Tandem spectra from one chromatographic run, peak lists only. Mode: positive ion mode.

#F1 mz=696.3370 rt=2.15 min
57.0697, 25
61.0261, 6
71.0490, 100
85.0636, 41
97.0269, 18
109.0285, 34
110.0304, 13
127.0375, 19
155.0681, 7
169.0465, 10
169.0811, 6
187.0629, 8
197.0821, 20
201.0762, 9
211.0929, 11
215.0918, 32
216.0935, 6
229.1043, 7
257.1008, 42
271.1175, 56
275.1130, 6
285.1331, 13
286.1309, 6
289.1287, 6
299.1432, 17
303.1446, 45
314.1732, 8
317.1599, 22
319.1602, 12
345.1516, 12
359.1702, 40
387.2005, 7
388.2027, 7
506.2490, 8
578.4927, 6
694.2435, 6

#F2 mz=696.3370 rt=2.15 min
57.0314, 6
57.0693, 65
58.0726, 10
69.0324, 33
71.0498, 100
71.0858, 4
81.0334, 13
85.0312, 8
85.0655, 23
97.0304, 18
103.0732, 4
109.0280, 14
110.0333, 4
127.0403, 54
128.0442, 2
130.9776, 6
145.0484, 5
146.0615, 3
155.0713, 3
187.0611, 3
197.0795, 3
211.0980, 7
213.1023, 5
215.0960, 14
229.1095, 3
271.1129, 4
271.1312, 3
272.1176, 3
285.1361, 7
299.1446, 4
406.2079, 2
569.2164, 4
590.6842, 3
597.5413, 4

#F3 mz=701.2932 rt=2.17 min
57.0708, 100
231.2034, 38
326.1209, 53
528.1409, 25
541.2150, 43

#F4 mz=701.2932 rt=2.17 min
57.0712, 100
71.0480, 39
247.2108, 28
340.8201, 16
373.3134, 8
599.2146, 36
613.2300, 14
627.1965, 7
641.4438, 17
683.3763, 14
683.4219, 17
697.3349, 5

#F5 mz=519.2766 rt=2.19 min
117.0695, 2
147.0782, 1
188.0535, 2
206.0376, 2
207.0786, 3
208.0569, 2
216.0611, 1
247.1022, 2
275.1010, 1
281.1794, 1
295.1985, 3
346.1844, 2
457.2537, 1
485.2336, 2
501.2703, 12
502.2634, 4
503.8038, 5
519.2812, 100

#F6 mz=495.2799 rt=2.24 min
81.0308, 2
121.0977, 1
124.0045, 2
139.0897, 3
151.1108, 2
180.0575, 1
181.0985, 3
183.0805, 1
193.0636, 3
193.0945, 1
213.1621, 2
227.1416, 2
265.1174, 1
266.1169, 1
279.1887, 1
293.1926, 2
295.2132, 3
313.1160, 1
327.9553, 1
331.1212, 1
370.2460, 1
394.2348, 1
414.2501, 1
417.2591, 3
422.2310, 1
451.3056, 1
459.2646, 3
461.2918, 1
477.2725, 14
478.2736, 6
479.2873, 7
480.2954, 2
487.3307, 1
487.8230, 1
488.3133, 3
495.2869, 100

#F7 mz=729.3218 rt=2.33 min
61.9264, 2
149.0201, 3
238.8724, 1
271.1151, 1
558.2052, 1
579.6325, 2
714.4406, 3
729.3312, 100

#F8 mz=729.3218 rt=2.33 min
71.0539, 1
184.0753, 7
217.1084, 3
627.2739, 2
677.4445, 1
682.3716, 4
725.5115, 2
726.1610, 2
727.1872, 1
729.3300, 100

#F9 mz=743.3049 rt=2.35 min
209.0427, 1
257.1004, 2
379.1874, 1
385.1431, 1
501.6029, 1
553.3683, 1
644.9498, 1
658.0951, 1
743.3130, 100

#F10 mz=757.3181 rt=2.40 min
57.0288, 15
58.0301, 2
71.0062, 17
72.0104, 2
80.9887, 3
85.0184, 6
86.0237, 1
89.0168, 2
96.9797, 2
98.9952, 1
108.9800, 5
110.9924, 1
126.9894, 8
131.0170, 2
168.9975, 1
197.0279, 2
237.0124, 1
257.0500, 3
381.0958, 2
384.9260, 1
395.1059, 1
413.1255, 2
511.1188, 1
581.1785, 1
583.1977, 2
595.1981, 1
609.2252, 1
655.2266, 4
656.2267, 2
669.2389, 12
670.2386, 3
683.2540, 1
697.2764, 8
698.2760, 5
729.3113, 1
757.3079, 100

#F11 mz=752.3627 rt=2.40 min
57.0308, 6
71.0063, 7
82.9945, 1
85.0180, 13
86.0251, 1
108.9764, 4
126.9912, 1
131.0186, 1
168.9904, 1
197.0271, 2
211.0388, 3
257.0469, 11
258.0502, 2
271.0614, 7
272.0688, 1
285.0766, 5
286.0809, 1
299.1039, 2
301.1028, 1
331.0871, 1
332.0803, 1
345.0994, 8
346.1024, 4
359.1165, 12
360.1250, 2
361.1223, 1
373.1328, 8
374.1448, 2
387.1432, 2
391.1500, 1
429.1592, 1
487.6764, 1
502.5521, 1
752.3534, 100

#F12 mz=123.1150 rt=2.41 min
52.9976, 9
55.0145, 26
57.0312, 22
67.0130, 14
72.9823, 4
76.9947, 7
79.0076, 30
81.0244, 100
94.0278, 9
95.0372, 43

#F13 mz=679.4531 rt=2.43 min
571.2462, 1
679.4620, 100

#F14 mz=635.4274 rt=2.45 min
635.3710, 1
635.4360, 100
635.8575, 1
635.8941, 1

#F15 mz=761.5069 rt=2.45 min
376.2571, 1
387.1939, 1
504.2919, 2
535.4290, 1
610.2686, 2
617.4745, 1
705.0721, 1
756.8552, 1
756.9025, 1
756.9880, 1
761.5167, 100

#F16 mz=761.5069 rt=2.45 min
97.0610, 3
101.0370, 2
109.0322, 2
117.0925, 4
123.0543, 6
133.0839, 3
152.0535, 3
184.0753, 2
218.0864, 2
297.1358, 1
307.0979, 2
315.2368, 2
392.2922, 1
393.2755, 6
395.2304, 2
409.2320, 4
460.3041, 2
460.3419, 1
475.3223, 4
476.3400, 2
503.3052, 3
505.2777, 2
505.3090, 1
603.3594, 2
604.3602, 1
605.3677, 1
615.4569, 3
649.3849, 4
650.3801, 2
675.5480, 2
741.7515, 1
744.5009, 4
745.5209, 3
749.4916, 3
758.9416, 1
761.5153, 100

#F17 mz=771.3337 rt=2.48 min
71.0482, 1
711.3214, 1
771.3444, 100

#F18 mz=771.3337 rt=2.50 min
771.3444, 100
771.8013, 1

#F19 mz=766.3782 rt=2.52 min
71.0495, 10
85.0650, 18
127.0365, 5
211.0930, 1
229.1040, 2
257.1003, 2
271.1178, 5
272.1106, 4
285.1342, 23
299.1450, 14
345.1378, 5
345.1689, 4
346.1584, 3
359.1577, 7
373.1808, 9
374.2097, 3
387.1943, 3
389.1936, 2
402.2184, 3
422.4153, 1
594.3496, 3
661.3065, 3
692.1760, 1
763.8623, 1
766.3849, 100

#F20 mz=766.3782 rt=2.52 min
57.0702, 18
71.0479, 100
85.0642, 67
97.0272, 6
109.0295, 25
110.0277, 6
127.0401, 19
128.0410, 10
197.0748, 11
199.0893, 4
257.1011, 40
258.1047, 9
271.1222, 30
272.1194, 9
285.1303, 67
286.1470, 7
289.1428, 6
299.1462, 40
300.1469, 15
317.1534, 9
345.1545, 20
359.1572, 28
360.1685, 14
361.1656, 8
373.1812, 24
373.1999, 17
374.1873, 8
387.2040, 26
388.1945, 4
388.2155, 5
389.2162, 6
429.2009, 4
480.3973, 8
481.1361, 3
683.4705, 7
766.3766, 42

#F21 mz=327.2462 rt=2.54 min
327.1522, 1
327.1946, 1
327.2617, 100

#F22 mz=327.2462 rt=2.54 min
57.0753, 31
71.0971, 24
106.0934, 100
310.3179, 23
312.3342, 67

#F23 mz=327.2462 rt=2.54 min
56.0599, 13
57.0790, 100
70.0742, 46
72.0901, 9
85.1088, 8
88.0847, 16
102.1078, 6
106.0926, 12
268.3094, 13
322.2050, 5

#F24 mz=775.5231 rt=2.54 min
152.0416, 1
169.0640, 1
230.2579, 1
345.1690, 2
455.3182, 1
775.5325, 100

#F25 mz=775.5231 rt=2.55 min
83.0596, 3
90.0732, 2
127.0570, 2
151.0543, 5
309.2369, 3
326.1010, 2
375.2756, 3
408.1580, 3
461.3084, 3
475.3354, 1
476.0472, 1
476.3273, 1
479.3307, 1
489.3401, 4
489.3622, 2
489.9447, 1
501.2831, 1
535.3416, 2
536.3488, 1
558.2528, 1
619.4234, 1
629.4482, 1
646.3677, 1
649.3978, 2
663.4155, 3
663.4451, 1
712.5042, 1
718.4806, 2
719.6940, 1
741.4694, 1
741.9965, 2
758.5004, 3
771.0114, 1
771.2034, 1
775.5319, 100

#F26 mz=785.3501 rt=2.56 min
785.3608, 100

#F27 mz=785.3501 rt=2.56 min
71.0504, 1
109.0288, 1
683.2835, 1
785.3601, 100

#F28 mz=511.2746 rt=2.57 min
129.0733, 2
142.0923, 2
160.1136, 2
163.0500, 2
168.0638, 2
171.1178, 2
246.0711, 3
254.0805, 2
279.1709, 2
279.1978, 2
324.2294, 2
326.1743, 2
327.2023, 2
332.1267, 2
353.1857, 1
359.1918, 2
396.2449, 2
404.2221, 3
410.2321, 3
413.2376, 3
420.2105, 2
422.2328, 10
430.2356, 2
438.2392, 4
449.2840, 2
475.2516, 3
476.2419, 4
477.2857, 4
493.2696, 43
494.2699, 11
495.2790, 8
495.3832, 2
496.2885, 5
496.3964, 2
496.8516, 3
511.2813, 100

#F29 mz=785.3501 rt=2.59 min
71.0481, 1
437.0771, 1
785.3599, 100

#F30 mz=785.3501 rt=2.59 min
71.0485, 2
110.0293, 1
697.3236, 1
698.3116, 1
785.3599, 100

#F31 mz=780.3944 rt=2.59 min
71.0493, 6
81.0326, 1
85.0622, 2
99.0761, 1
109.0260, 6
131.0802, 1
197.0894, 1
198.0866, 3
203.8684, 1
215.0942, 1
230.1046, 2
271.1113, 1
275.1851, 2
283.8485, 1
285.1370, 17
299.1487, 1
327.0403, 1
345.1532, 3
355.1656, 4
373.1896, 13
374.1939, 2
387.1991, 5
387.2348, 1
557.3472, 1
592.0167, 1
749.3432, 1
776.5385, 1
777.2336, 1
780.4005, 100

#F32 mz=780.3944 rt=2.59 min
57.0318, 4
57.0714, 16
71.0505, 56
71.0831, 4
72.0544, 6
85.0651, 46
109.0265, 6
112.9379, 3
127.0363, 4
155.0666, 5
167.0741, 4
183.0748, 4
187.0562, 7
197.0783, 36
198.0835, 4
271.1135, 12
285.1328, 100
286.1331, 9
289.1255, 4
299.1478, 16
301.1488, 3
304.1447, 8
313.1588, 5
317.1541, 13
345.1620, 4
359.1580, 3
373.1819, 44
374.1940, 10
388.2022, 13
389.2177, 3
401.2260, 4
408.2366, 3
430.2116, 4
443.2253, 3
657.6730, 4
780.3946, 21

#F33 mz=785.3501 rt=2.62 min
127.0386, 8
621.0109, 3
725.3225, 5
772.3580, 2
781.3025, 2
785.3586, 100

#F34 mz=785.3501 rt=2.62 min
91.0132, 1
176.9107, 1
312.3339, 4
319.0178, 3
374.2200, 5
463.3070, 4
558.2584, 2
697.3282, 3
699.3726, 1
712.3627, 2
781.5672, 1
781.6252, 3
785.3572, 100

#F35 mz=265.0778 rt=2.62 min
54.9493, 3
90.0327, 15
95.0819, 32
107.0883, 21
135.0555, 3
136.0428, 21
164.0330, 100
166.0454, 4
191.0831, 8
207.2073, 8
221.0486, 11
237.0875, 93
238.0879, 18
239.1775, 18
250.2198, 16
265.0787, 95

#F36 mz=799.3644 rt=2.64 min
71.0478, 1
127.0352, 1
711.3126, 1
799.3741, 100

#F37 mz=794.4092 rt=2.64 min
57.0691, 4
58.0770, 1
71.0490, 7
85.0641, 6
86.0654, 1
109.0258, 1
110.0313, 1
127.0358, 2
145.0477, 1
183.0679, 1
197.0837, 4
211.0923, 1
215.0853, 1
247.1461, 1
257.1112, 1
271.1118, 1
285.1330, 10
285.2524, 1
286.1350, 3
287.1407, 1
299.1465, 8
300.1530, 1
313.1681, 1
314.1583, 1
359.1694, 1
360.1680, 1
373.1187, 1
373.1841, 6
374.1879, 2
387.1985, 5
388.2056, 1
388.2281, 1
401.2086, 2
714.6537, 1
759.3600, 1
794.4189, 100

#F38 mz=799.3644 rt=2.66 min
85.0637, 1
127.0331, 1
149.0182, 1
430.6784, 1
565.2782, 2
698.3124, 1
781.6543, 1
796.2914, 1
799.3722, 100

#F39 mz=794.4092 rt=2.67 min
71.0491, 29
85.0625, 20
109.0272, 5
127.0381, 2
156.9819, 3
159.1021, 2
168.0741, 5
197.0839, 3
257.0991, 5
257.1323, 1
258.9829, 3
285.1284, 15
299.1425, 8
300.1497, 5
312.3210, 9
314.1786, 4
327.1955, 2
345.1434, 3
359.1579, 1
369.1791, 6
373.1783, 7
374.1835, 12
387.1983, 8
401.2170, 8
533.1951, 2
760.3774, 1
790.7386, 3
794.4174, 100

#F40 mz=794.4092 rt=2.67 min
57.0698, 51
71.0514, 33
81.0323, 8
85.0636, 100
109.0278, 18
127.0362, 15
146.0846, 19
197.0836, 53
198.0820, 4
215.0895, 3
257.1400, 3
271.1167, 33
272.1248, 6
285.1379, 69
286.1339, 14
299.1525, 39
300.1560, 12
312.3204, 23
313.1589, 29
313.3308, 22
314.1772, 8
317.1574, 7
359.1723, 9
373.1804, 39
374.1892, 10
387.2041, 21
388.2024, 9
402.2114, 15
471.2523, 2
675.3209, 6
675.3681, 2
676.1870, 4
794.4021, 20

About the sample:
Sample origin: Antarctic bacteria
Instrument: Agilent QTOF
Study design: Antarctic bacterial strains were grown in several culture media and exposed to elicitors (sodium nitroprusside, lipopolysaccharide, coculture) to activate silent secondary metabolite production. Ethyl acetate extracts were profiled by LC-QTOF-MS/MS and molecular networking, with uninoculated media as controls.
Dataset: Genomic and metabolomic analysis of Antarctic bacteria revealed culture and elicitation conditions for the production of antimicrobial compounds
